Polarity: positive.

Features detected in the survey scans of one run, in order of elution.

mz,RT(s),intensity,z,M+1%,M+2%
499.376,953,6.9e1,-,-,-
583.584,953,5.3e1,-,-,-
639.261,953,4.9e1,-,-,-
621.256,953,4.7e1,-,-,-
530.437,953,1.5e2,-,-,-
575.513,953,1.5e2,-,-,-
605.557,953,1.4e2,-,-,-
495.453,953,1.3e2,-,-,-
603.540,953,1.3e2,-,-,-
532.387,953,1.2e2,-,-,-
445.320,953,1.1e2,-,-,-
545.459,953,1.1e2,-,-,-
463.386,953,9.2e1,-,-,-
391.286,953,9.1e1,-,-,-
357.254,953,9.0e1,-,-,-
488.407,953,8.5e1,-,-,-
657.546,953,7.6e1,-,-,-
500.397,953,7.1e1,-,-,-
149.024,953,5.9e1,-,-,-
383.210,953,5.7e1,-,-,-
636.616,954,1.5e2,-,-,-
482.383,954,1.1e2,-,-,-
528.535,954,8.3e1,-,-,-
394.335,954,6.3e1,-,-,-
353.283,954,6.2e1,-,-,-
644.465,954,6.1e1,-,-,-
618.414,954,5.6e1,-,-,-
283.262,954,4.9e1,-,-,-
493.435,954,1.2e2,-,-,-
382.196,954,1.1e2,-,-,-
485.368,954,1.1e2,-,-,-
559.466,954,1.0e2,-,-,-
489.401,954,9.7e1,-,-,-
638.622,954,9.5e1,-,-,-
421.339,954,9.0e1,-,-,-
397.323,954,6.5e1,-,-,-
408.354,954,6.2e1,-,-,-
442.423,954,5.4e1,-,-,-
822.523,954,4.9e1,-,-,-
464.405,955,1.2e2,-,-,-
644.586,955,1.2e2,-,-,-
684.576,955,9.2e1,-,-,-
243.880,955,8.4e1,-,-,-
553.383,955,8.1e1,-,-,-
397.331,955,7.3e1,-,-,-
460.372,955,6.1e1,-,-,-
521.469,955,1.5e2,-,-,-
539.512,955,1.5e2,-,-,-
465.396,955,1.2e2,-,-,-
423.348,955,1.1e2,-,-,-
379.297,955,1.1e2,-,-,-
585.485,955,1.0e2,-,-,-
527.520,955,9.2e1,-,-,-
499.387,955,8.6e1,-,-,-
501.397,955,8.6e1,-,-,-
456.437,955,8.2e1,-,-,-
336.307,955,7.0e1,-,-,-
486.385,955,6.6e1,-,-,-
381.209,955,6.3e1,-,-,-
365.277,955,6.0e1,-,-,-
677.653,955,4.9e1,-,-,-
395.218,955,4.8e1,-,-,-
438.377,956,1.5e2,-,-,-
503.415,956,9.2e1,-,-,-
447.351,956,8.9e1,-,-,-
540.421,956,8.2e1,-,-,-
686.630,956,7.7e1,-,-,-
514.416,956,6.9e1,-,-,-
651.623,956,6.7e1,-,-,-
354.284,956,6.4e1,-,-,-
223.989,956,6.3e1,-,-,-
291.246,956,6.3e1,-,-,-
457.340,956,6.2e1,-,-,-
313.235,956,5.9e1,-,-,-
611.450,956,1.3e2,-,-,-
589.527,956,1.3e2,-,-,-
702.513,956,1.2e2,1,62,-
557.450,956,1.2e2,-,-,-
660.620,956,1.1e2,-,-,-
488.397,956,9.8e1,-,-,-
621.589,956,9.0e1,-,-,-
597.476,956,7.1e1,-,-,-
637.251,956,7.1e1,1,52,-
624.522,956,6.2e1,-,-,-
471.461,956,4.8e1,-,-,-
630.562,957,1.5e2,-,-,-
567.546,957,1.5e2,-,-,-
610.597,957,1.3e2,-,-,-
650.631,957,1.2e2,-,-,-
476.404,957,1.1e2,-,-,-
451.376,957,9.2e1,-,-,-
380.317,957,7.3e1,-,-,-
367.305,957,6.9e1,-,-,-
813.483,957,6.9e1,-,-,-
434.358,957,6.1e1,-,-,-
419.323,957,5.7e1,-,-,-
702.662,957,5.6e1,-,-,-
675.630,957,5.5e1,-,-,-
595.479,957,5.3e1,-,-,-
596.590,957,1.4e2,-,-,-
